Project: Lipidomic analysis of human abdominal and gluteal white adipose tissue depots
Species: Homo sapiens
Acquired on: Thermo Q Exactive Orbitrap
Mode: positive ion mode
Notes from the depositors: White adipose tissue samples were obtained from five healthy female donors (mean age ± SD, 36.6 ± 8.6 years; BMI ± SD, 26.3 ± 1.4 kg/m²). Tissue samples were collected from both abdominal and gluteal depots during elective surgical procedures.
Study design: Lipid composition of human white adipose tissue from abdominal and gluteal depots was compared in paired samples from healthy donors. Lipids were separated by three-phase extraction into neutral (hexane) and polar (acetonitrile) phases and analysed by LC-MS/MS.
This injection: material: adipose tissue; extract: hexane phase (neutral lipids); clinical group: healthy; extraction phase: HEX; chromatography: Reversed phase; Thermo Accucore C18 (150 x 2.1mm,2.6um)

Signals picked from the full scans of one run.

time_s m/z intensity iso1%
675 734.571 1.0e5 -
675 483.380 6.8e4 -
675 315.254 6.8e4 -
675 378.901 6.8e4 -
675 261.222 6.1e4 -
677 608.527 8.9e5 43
677 613.482 6.1e5 -
677 433.405 3.1e5 -
677 464.896 1.0e5 -
677 653.557 7.5e4 -
677 391.108 6.4e4 -
680 624.522 7.7e5 40
680 629.478 4.8e5 42
680 645.448 1.2e5 -
680 575.467 1.2e5 -
680 446.889 7.6e4 -
680 491.376 6.3e4 -
683 710.594 1.4e5 44
683 550.630 1.0e5 -
683 417.347 9.1e4 -
683 269.175 5.8e4 -
685 284.911 6.4e4 -
691 686.558 2.2e5 -
691 736.610 1.2e5 -
691 349.061 8.9e4 -
691 838.750 6.8e4 -
691 375.845 6.3e4 -
693 596.527 2.4e5 -
693 601.482 2.2e5 -
693 628.499 7.7e4 -
693 452.235 7.0e4 -
693 457.274 5.8e4 -
696 586.506 1.8e5 -
696 591.461 1.2e5 -
696 768.636 7.3e4 -
699 848.274 8.1e5 77
701 358.855 9.5e4 -
701 385.235 7.2e4 -
704 650.538 2.2e5 -
704 655.493 1.6e5 -
